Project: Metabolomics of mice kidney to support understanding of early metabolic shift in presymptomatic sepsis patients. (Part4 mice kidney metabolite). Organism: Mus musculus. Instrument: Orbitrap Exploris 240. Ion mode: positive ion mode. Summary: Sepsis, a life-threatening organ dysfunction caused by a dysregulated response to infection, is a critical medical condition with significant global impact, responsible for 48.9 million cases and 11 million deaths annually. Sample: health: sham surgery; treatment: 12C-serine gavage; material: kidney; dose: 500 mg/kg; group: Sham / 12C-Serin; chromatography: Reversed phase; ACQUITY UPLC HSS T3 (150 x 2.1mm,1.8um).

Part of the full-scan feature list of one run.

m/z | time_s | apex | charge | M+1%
86.993 | 61 | 1.5e6 | 1 | 13
130.965 | 61 | 7.1e5 | - | -
101.008 | 61 | 1.4e6 | 1 | 12
105.003 | 61 | 1.1e6 | 1 | 13
218.984 | 61 | 1.0e6 | 1 | 25
216.951 | 61 | 1.0e6 | 1 | 13
132.998 | 61 | 9.1e5 | 1 | 3
234.961 | 61 | 5.8e5 | - | -
148.976 | 61 | 4.7e5 | - | -
102.970 | 61 | 4.6e5 | - | -
232.999 | 61 | 4.6e5 | 1 | 27
114.988 | 61 | 4.4e5 | 1 | 11
68.982 | 61 | 3.6e5 | - | -
120.020 | 61 | 3.4e5 | - | -
238.155 | 61 | 3.4e5 | 1 | 14
232.923 | 61 | 3.0e5 | 1 | 18
147.014 | 61 | 2.7e5 | 1 | 13
151.009 | 61 | 2.6e5 | 1 | 11
248.900 | 61 | 2.5e5 | - | -
86.009 | 61 | 2.4e5 | 1 | 9
200.973 | 61 | 2.1e5 | - | -
137.029 | 61 | 2.0e5 | - | -
249.949 | 61 | 1.9e5 | 1 | 19
125.953 | 61 | 1.9e5 | - | -
133.035 | 61 | 1.9e5 | - | -
257.944 | 61 | 1.7e5 | - | -
198.940 | 61 | 1.6e5 | - | -
89.107 | 62 | 6.2e5 | - | -
73.084 | 62 | 2.1e5 | - | -
117.959 | 63 | 1.1e6 | - | -
89.964 | 63 | 4.8e5 | - | -
163.108 | 63 | 3.5e5 | - | -
627.201 | 63 | 3.4e5 | - | -
116.071 | 64 | 5.5e5 | - | -
133.097 | 64 | 5.1e5 | - | -
115.087 | 64 | 1.9e5 | - | -
298.187 | 65 | 8.6e5 | 1 | 14
311.036 | 65 | 1.9e5 | - | -
124.923 | 65 | 1.5e6 | - | -
248.891 | 65 | 1.3e6 | - | -
185.069 | 65 | 1.3e6 | - | -
158.922 | 65 | 1.1e6 | - | -
206.886 | 65 | 9.9e5 | - | -
120.966 | 65 | 8.8e5 | - | -
300.863 | 65 | 8.4e5 | - | -
174.896 | 65 | 8.3e5 | - | -
198.876 | 65 | 8.1e5 | - | -
278.881 | 65 | 7.4e5 | - | -
262.907 | 65 | 5.8e5 | - | -
182.902 | 65 | 4.8e5 | - | -
294.855 | 65 | 4.4e5 | - | -
284.889 | 65 | 4.0e5 | - | -
320.868 | 65 | 3.6e5 | - | -
336.842 | 65 | 2.1e5 | - | -
156.042 | 65 | 2.1e5 | - | -
84.911 | 66 | 3.4e5 | - | -
96.922 | 67 | 1.6e6 | - | -
263.013 | 67 | 1.5e6 | - | -
80.948 | 67 | 1.0e6 | - | -
278.987 | 67 | 8.9e5 | - | -
300.969 | 67 | 4.7e5 | - | -
284.995 | 67 | 4.3e5 | - | -
177.123 | 67 | 2.2e5 | - | -
280.984 | 67 | 1.6e5 | - | -
285.121 | 67 | 1.7e6 | - | -
185.960 | 67 | 1.5e6 | - | -
218.150 | 67 | 9.1e5 | 1 | 10
201.934 | 67 | 7.2e5 | - | -
98.984 | 67 | 7.1e5 | - | -
195.003 | 67 | 7.1e5 | - | -
161.128 | 67 | 5.9e5 | - | -
213.098 | 67 | 3.6e5 | - | -
181.071 | 67 | 2.6e5 | - | -
434.095 | 67 | 2.5e5 | - | -
331.148 | 67 | 2.4e5 | - | -
171.017 | 67 | 2.1e5 | - | -
199.021 | 67 | 2.0e5 | - | -
233.006 | 67 | 2.0e5 | - | -
347.121 | 67 | 2.0e5 | - | -
325.161 | 67 | 1.7e5 | - | -
256.103 | 67 | 1.7e5 | - | -
169.986 | 68 | 1.5e6 | - | -
163.978 | 68 | 1.2e6 | - | -
88.039 | 68 | 1.2e6 | - | -
173.021 | 68 | 9.6e5 | - | -
217.032 | 68 | 8.8e5 | - | -
326.108 | 68 | 4.2e5 | - | -
155.043 | 68 | 4.0e5 | - | -
295.001 | 68 | 3.2e5 | - | -
74.024 | 68 | 3.0e5 | - | -
256.129 | 68 | 2.9e5 | - | -
420.015 | 68 | 2.8e5 | - | -
83.060 | 68 | 2.2e5 | - | -
134.982 | 68 | 1.6e5 | - | -
310.974 | 68 | 1.6e5 | - | -
201.054 | 68 | 1.6e5 | - | -
310.113 | 69 | 9.5e5 | 1 | 13
116.034 | 69 | 6.0e5 | - | -
523.048 | 69 | 4.4e5 | - | -
212.077 | 69 | 4.2e5 | - | -
